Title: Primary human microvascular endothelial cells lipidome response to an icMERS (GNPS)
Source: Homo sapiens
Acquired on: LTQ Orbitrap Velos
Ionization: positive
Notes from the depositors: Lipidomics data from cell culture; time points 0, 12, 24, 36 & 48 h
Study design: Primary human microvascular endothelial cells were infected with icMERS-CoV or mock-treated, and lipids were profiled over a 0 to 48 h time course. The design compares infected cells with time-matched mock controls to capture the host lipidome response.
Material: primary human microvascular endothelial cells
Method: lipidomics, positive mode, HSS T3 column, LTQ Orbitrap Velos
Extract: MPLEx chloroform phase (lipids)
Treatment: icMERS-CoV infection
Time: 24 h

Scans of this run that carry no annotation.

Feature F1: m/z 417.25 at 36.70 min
mz = np.array([361.192, 417.254, 305.129])
relInt = np.array([999, 175, 163])

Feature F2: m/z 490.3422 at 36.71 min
mz = np.array([378.190, 377.187, 434.252, 322.127, 321.124, 433.252, 113.058, 99.044, 109.030, 111.115, 467.837, 466.781, 204.915, 444.928, 376.779, 270.843, 224.738, 196.178])
relInt = np.array([999, 406, 236, 176, 140, 38, 32, 32, 31, 31, 30, 30, 28, 28, 27, 26, 26, 25])

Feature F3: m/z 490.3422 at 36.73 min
mz = np.array([434.256, 433.367, 473.480, 472.447, 378.312, 455.297, 377.231])
relInt = np.array([999, 285, 205, 184, 70, 41, 21])

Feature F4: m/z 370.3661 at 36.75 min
mz = np.array([352.370, 314.290, 353.270, 335.416, 325.333, 296.333, 342.334, 340.332, 167.218])
relInt = np.array([999, 188, 128, 106, 70, 51, 44, 28, 22])

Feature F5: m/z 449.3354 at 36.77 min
mz = np.array([431.384, 419.369, 413.427, 123.040, 393.304, 391.400, 389.399, 432.208, 403.457, 309.266, 179.001, 109.117, 165.178, 291.340, 181.180, 193.223, 347.389, 137.143])
relInt = np.array([999, 348, 110, 94, 92, 81, 67, 67, 54, 42, 42, 41, 41, 41, 39, 38, 35, 34])

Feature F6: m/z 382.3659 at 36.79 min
mz = np.array([365.337, 355.372, 323.344, 327.313, 338.355, 366.422, 285.339, 298.355, 309.314, 354.392, 347.283, 253.161, 267.277, 342.337, 163.169, 295.275, 339.198, 341.221])
relInt = np.array([999, 527, 304, 163, 154, 151, 142, 104, 82, 64, 62, 54, 52, 50, 46, 42, 40, 39])

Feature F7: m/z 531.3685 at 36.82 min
mz = np.array([513.425, 475.334, 486.388, 457.338, 514.471, 473.539, 485.340, 357.432, 283.231, 427.185, 364.414, 443.323, 403.272, 399.365, 459.408, 496.486, 197.205, 455.473])
relInt = np.array([999, 914, 422, 194, 190, 177, 79, 73, 58, 57, 53, 53, 52, 51, 50, 48, 45, 45])

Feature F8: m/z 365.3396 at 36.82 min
mz = np.array([113.059, 109.101, 123.116, 137.132, 151.148, 365.338, 95.085, 155.106, 137.096, 127.075, 347.330, 165.163, 123.080, 97.101, 141.090, 151.111, 179.143, 169.122])
relInt = np.array([999, 837, 831, 761, 621, 596, 560, 444, 375, 358, 342, 339, 334, 312, 295, 285, 273, 249])

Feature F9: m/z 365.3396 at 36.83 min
mz = np.array([347.349, 319.330, 281.227, 239.210, 267.238, 225.194, 253.216, 211.154, 295.288, 309.259, 197.133, 169.145, 183.096, 137.110, 291.314, 193.162, 221.201, 165.206])
relInt = np.array([999, 316, 297, 227, 216, 207, 206, 179, 153, 148, 135, 132, 121, 112, 104, 97, 96, 96])

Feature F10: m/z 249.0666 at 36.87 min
mz = np.array([231.262, 149.159, 189.141, 123.151, 179.115, 175.146, 165.160, 193.073, 137.051, 151.134, 161.172, 213.231, 133.115, 153.139, 95.107, 117.012, 221.152, 207.195])
relInt = np.array([999, 231, 227, 215, 186, 163, 125, 115, 111, 79, 76, 62, 61, 55, 48, 45, 31, 27])

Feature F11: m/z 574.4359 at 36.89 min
mz = np.array([255.245, 556.539, 227.227, 557.440, 529.375, 565.544, 256.162, 228.191, 516.456, 518.542, 539.516, 515.550, 473.388, 555.611, 517.449, 283.250, 538.552, 487.466])
relInt = np.array([999, 933, 833, 811, 674, 609, 422, 340, 232, 221, 168, 166, 138, 136, 107, 96, 94, 92])

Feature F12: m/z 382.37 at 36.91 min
mz = np.array([354.340, 364.342, 323.335, 322.326, 365.391, 98.065, 308.301, 337.330, 352.423, 298.240, 282.223, 324.322, 254.280, 268.320, 325.339, 116.136, 340.366, 327.205])
relInt = np.array([999, 992, 334, 197, 149, 72, 72, 68, 43, 43, 41, 40, 33, 33, 31, 25, 25, 25])

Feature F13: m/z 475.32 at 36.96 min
mz = np.array([419.260, 363.198, 362.195, 475.323, 418.257, 361.191, 123.116, 109.101, 137.132, 95.085, 167.001, 97.100, 306.133, 151.148, 149.059, 125.095, 148.990, 307.135])
relInt = np.array([999, 893, 585, 382, 324, 108, 49, 46, 30, 29, 28, 27, 27, 25, 24, 23, 21, 21])

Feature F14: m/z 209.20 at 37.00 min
mz = np.array([149.019, 191.081, 166.991, 182.206, 139.174, 113.064, 135.091, 121.106, 192.168])
relInt = np.array([999, 878, 607, 109, 69, 35, 23, 22, 20])

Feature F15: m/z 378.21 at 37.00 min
mz = np.array([322.127, 363.332, 95.085, 99.043, 266.066, 296.723, 121.100, 242.963, 360.298, 97.100, 315.056, 368.360, 371.876, 128.986, 195.054, 270.216, 111.092, 101.075])
relInt = np.array([999, 594, 561, 540, 407, 385, 369, 369, 357, 330, 320, 307, 293, 280, 274, 269, 268, 260])

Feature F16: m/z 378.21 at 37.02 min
mz = np.array([360.281, 322.201, 99.097, 115.104, 361.271, 113.073, 101.114, 321.207, 123.152, 141.067, 124.144, 292.359, 343.228, 248.146, 336.333, 192.212, 363.421, 234.246])
relInt = np.array([999, 481, 303, 244, 238, 220, 201, 194, 155, 138, 134, 118, 112, 110, 100, 99, 95, 90])

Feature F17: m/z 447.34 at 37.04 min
mz = np.array([289.157, 141.117, 429.428, 307.202, 370.209, 99.092, 389.418, 195.188, 431.223, 149.044, 430.427, 391.359, 341.351, 411.380, 321.299, 151.088, 109.054, 349.299])
relInt = np.array([999, 861, 858, 384, 242, 230, 151, 106, 86, 81, 74, 73, 65, 62, 60, 50, 49, 49])

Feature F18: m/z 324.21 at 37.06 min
mz = np.array([279.122, 268.138, 226.200, 307.316, 212.238, 254.319, 278.281, 109.120, 265.199, 282.333, 123.114, 111.149, 137.100, 221.212, 194.239])
relInt = np.array([999, 51, 44, 38, 33, 32, 30, 28, 26, 26, 26, 25, 21, 20, 20])

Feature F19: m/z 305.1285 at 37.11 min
mz = np.array([249.135, 287.269, 250.155])
relInt = np.array([999, 74, 39])

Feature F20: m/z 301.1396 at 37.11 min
mz = np.array([301.140, 272.258, 273.262, 282.316, 240.231, 245.078, 283.319, 175.111, 106.981, 100.016, 268.240, 279.956, 274.171])
relInt = np.array([999, 96, 47, 28, 20, 16, 9, 6, 6, 5, 5, 5, 5])

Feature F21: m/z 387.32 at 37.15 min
mz = np.array([201.120, 370.351, 369.383, 219.161, 173.143, 202.179, 331.273, 329.335, 149.179])
relInt = np.array([999, 362, 321, 119, 87, 65, 53, 26, 25])

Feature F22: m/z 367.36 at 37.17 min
mz = np.array([349.340, 331.338, 311.278, 350.344, 111.054, 149.159, 191.117, 283.256, 205.202, 227.232, 309.230, 151.160, 97.078, 95.128, 269.297, 321.387, 213.118, 255.273])
relInt = np.array([999, 313, 121, 111, 103, 82, 81, 68, 60, 60, 57, 55, 55, 50, 46, 46, 43, 42])

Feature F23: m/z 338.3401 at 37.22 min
mz = np.array([321.342, 303.303, 338.344, 254.287, 268.263, 240.253, 226.215, 282.297, 212.178, 198.213, 184.185, 149.146, 163.142, 170.211, 128.118])
relInt = np.array([999, 465, 146, 47, 47, 47, 41, 40, 38, 32, 29, 26, 24, 21, 20])

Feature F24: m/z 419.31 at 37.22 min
mz = np.array([149.023, 363.199, 362.195, 306.134, 149.060, 123.117, 307.135])
relInt = np.array([999, 265, 83, 39, 38, 35, 26])

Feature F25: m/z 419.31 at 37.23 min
mz = np.array([275.075, 127.101, 293.145, 289.113, 261.189, 363.268, 141.103, 149.012, 401.369, 113.120, 362.111, 307.193, 99.116, 279.315, 167.153])
relInt = np.array([999, 694, 321, 280, 260, 248, 177, 154, 154, 144, 104, 82, 49, 47, 35])

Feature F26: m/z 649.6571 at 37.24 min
mz = np.array([184.073, 312.325, 185.077, 149.060, 547.914, 465.425, 463.705, 402.901, 568.393, 206.874, 135.855])
relInt = np.array([999, 214, 88, 72, 69, 63, 55, 54, 51, 51, 49])

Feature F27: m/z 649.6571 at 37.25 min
mz = np.array([312.304, 338.347, 631.532, 312.993, 184.102])
relInt = np.array([999, 181, 43, 33, 21])

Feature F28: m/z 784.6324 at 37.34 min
mz = np.array([184.073, 207.997, 361.192, 417.254, 577.516, 312.325, 473.315, 120.966, 599.499, 175.852, 336.748, 662.132, 683.436, 655.915, 432.103])
relInt = np.array([999, 547, 500, 476, 134, 124, 99, 69, 62, 24, 23, 22, 21, 20, 20])

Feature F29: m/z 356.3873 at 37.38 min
mz = np.array([312.376, 339.346, 340.411, 302.322, 329.410, 245.231, 231.202, 255.173, 265.300, 313.284, 267.812, 282.264, 209.203, 281.335, 165.186, 296.288, 241.305, 179.148])
relInt = np.array([999, 825, 494, 136, 128, 100, 92, 87, 82, 76, 74, 65, 63, 61, 58, 55, 54, 52])

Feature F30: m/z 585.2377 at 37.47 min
mz = np.array([568.061, 211.168, 340.011, 568.705, 529.225, 475.273, 566.273])
relInt = np.array([999, 174, 111, 34, 28, 27, 24])

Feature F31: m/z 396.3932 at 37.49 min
mz = np.array([378.328, 368.424, 323.301, 354.422, 379.377, 336.338, 360.444, 109.106, 284.320, 338.389, 267.325, 341.252, 350.260, 124.141, 324.369, 298.166, 340.414, 123.056])
relInt = np.array([999, 247, 224, 220, 180, 128, 105, 99, 76, 68, 65, 63, 62, 58, 57, 56, 55, 53])

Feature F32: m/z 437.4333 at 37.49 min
mz = np.array([109.101, 111.116, 123.116, 151.148, 97.101, 137.132, 95.085, 125.132, 165.163, 191.179, 149.132, 127.111, 193.195, 179.179, 135.116, 139.148, 177.164, 233.226])
relInt = np.array([999, 732, 708, 668, 651, 538, 467, 319, 242, 192, 190, 153, 125, 117, 81, 79, 79, 73])

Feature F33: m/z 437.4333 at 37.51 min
mz = np.array([419.360, 151.088, 123.078, 109.067, 193.186, 125.087, 401.373, 165.120, 137.087, 111.095, 392.243, 179.122, 97.081, 191.140, 95.056, 420.288, 153.095, 233.163])
relInt = np.array([999, 892, 638, 620, 600, 545, 536, 505, 480, 404, 357, 339, 320, 297, 284, 225, 224, 201])

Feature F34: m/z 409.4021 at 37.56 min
mz = np.array([391.348, 373.368, 151.130, 123.104, 109.072, 193.216, 165.164, 137.138, 111.099, 125.135, 95.079, 392.366, 349.320, 352.406, 139.091, 207.256, 233.224, 353.301])
relInt = np.array([999, 195, 195, 145, 91, 87, 82, 81, 73, 72, 60, 57, 55, 47, 47, 47, 47, 43])

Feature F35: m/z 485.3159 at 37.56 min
mz = np.array([429.254, 485.316, 373.192])
relInt = np.array([999, 165, 143])

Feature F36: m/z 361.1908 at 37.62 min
mz = np.array([361.192, 305.129, 249.067, 175.111])
relInt = np.array([999, 825, 211, 29])

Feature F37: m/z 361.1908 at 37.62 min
mz = np.array([305.133, 175.124, 306.142, 249.173, 343.189])
relInt = np.array([999, 41, 38, 23, 21])

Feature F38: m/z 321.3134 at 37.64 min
mz = np.array([321.314, 303.304, 97.101, 95.085, 111.116, 109.101, 123.116, 135.117, 149.132, 121.101, 137.132, 125.132, 163.148, 111.080, 151.148, 177.163, 265.062, 97.064])
relInt = np.array([999, 199, 107, 79, 76, 75, 56, 51, 43, 40, 32, 27, 25, 22, 20, 18, 17, 14])

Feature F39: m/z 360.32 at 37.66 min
mz = np.array([360.323, 305.129, 249.067, 187.162])
relInt = np.array([999, 178, 25, 5])

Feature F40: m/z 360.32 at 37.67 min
mz = np.array([305.094])
relInt = np.array([999])

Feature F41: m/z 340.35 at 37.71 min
mz = np.array([323.349, 305.323, 322.399, 304.350, 284.290, 270.259, 303.378, 323.971, 227.187, 228.242, 255.253, 199.254])
relInt = np.array([999, 450, 109, 56, 45, 40, 29, 28, 27, 22, 22, 21])

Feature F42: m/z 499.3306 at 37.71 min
mz = np.array([443.270, 387.207, 499.332])
relInt = np.array([999, 168, 154])

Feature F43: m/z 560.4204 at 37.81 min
mz = np.array([473.354, 542.404, 543.415, 515.218, 504.197, 517.427, 541.670, 442.161, 476.392, 499.388, 525.291, 472.304, 415.404, 363.268, 420.269, 504.865, 552.100, 474.228])
relInt = np.array([999, 487, 330, 329, 233, 201, 145, 139, 132, 121, 108, 107, 88, 85, 76, 75, 72, 68])

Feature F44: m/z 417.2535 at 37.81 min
mz = np.array([361.192, 305.129, 417.254, 249.067])
relInt = np.array([999, 261, 109, 23])

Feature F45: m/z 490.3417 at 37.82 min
mz = np.array([378.190, 377.187, 434.253, 322.128, 321.121, 433.247, 336.360, 105.008, 121.102, 230.077, 290.316, 153.920, 321.845, 235.274, 98.103])
relInt = np.array([999, 332, 274, 120, 97, 41, 39, 34, 34, 31, 28, 27, 27, 26, 24])

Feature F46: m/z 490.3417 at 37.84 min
mz = np.array([434.271, 472.475, 473.336, 433.326, 378.324, 445.438, 432.504, 377.240, 444.478, 430.344])
relInt = np.array([999, 196, 179, 142, 71, 41, 32, 28, 25, 22])

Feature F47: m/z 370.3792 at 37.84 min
mz = np.array([352.356, 325.328, 314.187, 310.346, 324.325, 340.357, 310.308, 284.331, 95.085, 342.299, 106.086, 328.358, 109.101, 97.101, 326.343, 314.338, 142.121, 274.930])
relInt = np.array([999, 295, 207, 127, 107, 88, 49, 45, 41, 39, 38, 31, 27, 25, 24, 23, 23, 21])

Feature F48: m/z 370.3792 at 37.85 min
mz = np.array([352.401, 353.363, 314.269, 325.391, 335.401, 310.362, 342.334, 326.389, 334.377, 355.138, 315.271])
relInt = np.array([999, 159, 149, 91, 70, 59, 48, 43, 33, 32, 27])

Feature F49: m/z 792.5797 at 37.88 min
mz = np.array([227.164, 775.622, 607.574, 774.757, 605.635, 606.620, 255.237, 487.244, 199.163, 227.862])
relInt = np.array([999, 292, 247, 85, 44, 43, 43, 31, 29, 27])

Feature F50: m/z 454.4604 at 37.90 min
mz = np.array([437.381, 436.409, 394.310, 409.428, 422.477, 419.416, 391.405, 399.300, 268.179, 324.266, 367.312, 396.449])
relInt = np.array([999, 252, 61, 58, 39, 37, 29, 25, 23, 22, 22, 21])

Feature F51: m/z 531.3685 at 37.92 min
mz = np.array([513.541, 475.271, 514.424, 473.431, 227.248, 255.306, 522.245, 457.362, 401.305, 325.255, 455.367, 499.326, 471.344, 341.181, 522.990, 487.553, 512.370, 459.459])
relInt = np.array([999, 617, 248, 173, 164, 101, 99, 83, 78, 78, 75, 67, 67, 67, 64, 62, 61, 57])

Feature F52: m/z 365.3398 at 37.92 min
mz = np.array([123.117, 113.059, 365.339, 109.101, 137.132, 151.148, 95.085, 155.106, 137.096, 347.330, 97.101, 123.080, 165.163, 127.075, 151.111, 111.116, 179.179, 179.143])
relInt = np.array([999, 918, 881, 880, 784, 695, 623, 420, 414, 401, 356, 355, 349, 320, 287, 286, 268, 257])

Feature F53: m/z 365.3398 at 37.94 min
mz = np.array([347.349, 319.376, 281.276, 239.203, 225.197, 295.256, 253.174, 267.267, 309.298, 211.178, 169.142, 291.299, 207.176, 151.121, 183.142, 165.159, 179.140, 123.114])
relInt = np.array([999, 259, 248, 217, 189, 185, 180, 175, 139, 133, 116, 107, 98, 97, 95, 93, 87, 86])

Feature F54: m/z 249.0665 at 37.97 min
mz = np.array([231.126, 132.157, 123.105, 221.209, 203.174, 207.001, 205.229, 81.038, 151.121, 179.185, 189.113, 163.194, 135.050, 127.153, 121.062, 109.125, 187.144, 147.177])
relInt = np.array([999, 212, 185, 176, 169, 158, 138, 123, 114, 108, 108, 100, 91, 82, 79, 75, 71, 70])

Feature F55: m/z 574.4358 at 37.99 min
mz = np.array([556.544, 557.519, 516.489, 555.537, 529.473, 473.480, 283.206, 518.430, 539.335, 517.474, 511.502, 519.103, 537.946, 565.479, 514.376, 442.456, 255.303, 199.194])
relInt = np.array([999, 490, 280, 280, 265, 233, 227, 208, 190, 157, 156, 151, 127, 111, 108, 103, 91, 89])

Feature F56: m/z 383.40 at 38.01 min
mz = np.array([355.423, 365.326, 323.311, 327.367, 366.331, 309.347, 341.356, 326.733, 311.379, 267.303, 257.233, 137.126, 353.719, 273.225, 347.354, 283.344, 320.370, 247.216])
relInt = np.array([999, 798, 164, 145, 126, 108, 90, 48, 42, 41, 40, 39, 33, 31, 29, 26, 25, 25])

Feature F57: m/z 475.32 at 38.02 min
mz = np.array([419.260, 363.198, 362.195, 475.323, 418.257, 361.191, 306.131, 307.134, 305.130])
relInt = np.array([999, 918, 627, 357, 323, 100, 29, 24, 20])

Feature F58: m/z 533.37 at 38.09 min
mz = np.array([473.456, 515.423, 474.304, 475.379, 459.472, 516.475, 477.380, 497.363, 403.349, 431.425, 417.307, 499.413, 249.063, 524.942, 445.372, 305.193, 498.244, 457.485])
relInt = np.array([999, 875, 706, 241, 147, 136, 123, 95, 74, 67, 56, 48, 45, 44, 43, 36, 36, 34])

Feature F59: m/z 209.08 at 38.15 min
mz = np.array([191.039, 148.976, 167.152, 135.148])
relInt = np.array([999, 860, 514, 45])

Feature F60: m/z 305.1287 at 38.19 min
mz = np.array([249.070])
relInt = np.array([999])

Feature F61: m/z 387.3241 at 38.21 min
mz = np.array([201.100, 369.305, 370.312, 219.206, 173.093, 331.226, 202.109, 243.242, 352.302])
relInt = np.array([999, 125, 117, 74, 71, 63, 38, 25, 24])

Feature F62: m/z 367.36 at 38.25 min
mz = np.array([349.387, 331.372, 283.312, 241.270, 269.330, 311.327, 123.060, 227.283, 350.401, 199.210, 149.192, 125.111, 191.228, 309.317, 325.382, 185.154, 251.265, 207.176])
relInt = np.array([999, 226, 140, 115, 103, 98, 74, 72, 67, 55, 53, 51, 48, 47, 46, 44, 44, 41])

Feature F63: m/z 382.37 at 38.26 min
mz = np.array([382.369, 323.330, 354.372, 364.357, 284.330, 114.091, 340.357, 97.101, 98.096, 308.330, 109.101, 111.117, 95.085, 99.043, 310.309, 270.316, 352.356])
relInt = np.array([999, 759, 440, 218, 142, 56, 41, 34, 30, 27, 24, 22, 20, 19, 18, 17, 17])

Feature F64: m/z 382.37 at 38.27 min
mz = np.array([354.406, 382.372, 364.386, 323.356, 310.336, 340.401, 365.323, 254.262, 325.400, 337.364, 308.335])
relInt = np.array([999, 500, 388, 286, 74, 72, 54, 46, 28, 26, 21])

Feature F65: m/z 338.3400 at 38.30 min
mz = np.array([321.341, 303.328, 268.265, 254.248, 240.232, 212.227, 198.198, 282.322, 177.154, 170.212, 184.193, 163.157, 111.084])
relInt = np.array([999, 528, 53, 51, 48, 45, 43, 33, 32, 29, 26, 23, 21])

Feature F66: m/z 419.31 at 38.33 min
mz = np.array([149.023, 363.198, 307.134, 362.195, 306.132, 123.116, 149.059, 109.101, 95.085, 121.101, 137.132, 135.080, 163.074, 111.117, 135.116, 250.073])
relInt = np.array([999, 310, 118, 115, 106, 75, 56, 50, 48, 31, 30, 27, 25, 25, 23, 21])

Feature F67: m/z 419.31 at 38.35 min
mz = np.array([275.105, 127.090, 363.208, 293.184, 148.973, 401.370, 261.105, 289.204, 362.272, 167.076, 71.067, 113.092, 402.318, 181.091, 307.279, 279.202, 363.812])
relInt = np.array([999, 731, 383, 358, 330, 267, 147, 144, 115, 87, 82, 66, 47, 47, 42, 41, 20])

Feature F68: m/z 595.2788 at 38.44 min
mz = np.array([578.187, 239.204, 322.005, 539.357, 576.810, 575.783])
relInt = np.array([999, 299, 250, 135, 81, 21])

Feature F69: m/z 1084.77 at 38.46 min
mz = np.array([255.191, 227.186, 1067.839, 283.290, 1066.919, 359.402, 387.329, 311.270, 557.515, 299.262])
relInt = np.array([999, 415, 222, 62, 43, 37, 37, 33, 25, 24])

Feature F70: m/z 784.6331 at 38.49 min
mz = np.array([184.073, 207.997, 577.517, 599.496, 120.966, 361.192, 417.256, 479.182, 643.446, 322.703, 655.883])
relInt = np.array([999, 499, 140, 81, 63, 56, 38, 23, 22, 21, 20])

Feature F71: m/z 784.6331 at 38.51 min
mz = np.array([473.322, 599.522, 417.250, 784.625, 766.765, 697.594, 207.923, 184.060, 643.583, 577.620, 725.521, 686.646, 767.683, 726.598, 578.725, 673.570, 687.663, 698.526])
relInt = np.array([999, 147, 120, 119, 89, 86, 78, 76, 69, 62, 57, 54, 41, 33, 29, 27, 24, 22])

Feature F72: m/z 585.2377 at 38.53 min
mz = np.array([568.127, 211.166, 340.019, 566.580, 529.449])
relInt = np.array([999, 208, 112, 25, 24])

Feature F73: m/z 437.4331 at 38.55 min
mz = np.array([419.375, 151.119, 109.067, 123.111, 193.146, 401.411, 137.112, 165.142, 125.095, 111.110, 95.087, 179.129, 97.072, 233.200, 191.146, 207.193, 275.284, 381.247])
relInt = np.array([999, 927, 676, 622, 616, 574, 478, 467, 466, 400, 380, 300, 273, 234, 222, 221, 216, 190])

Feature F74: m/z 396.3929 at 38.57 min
mz = np.array([378.415, 379.408, 354.430, 350.383, 284.354, 338.401, 340.289, 282.244, 351.353, 268.326, 341.361, 310.338, 130.064, 167.210, 364.420, 321.390, 298.217, 307.370])
relInt = np.array([999, 157, 151, 141, 116, 106, 98, 79, 65, 53, 48, 46, 41, 36, 35, 31, 30, 27])
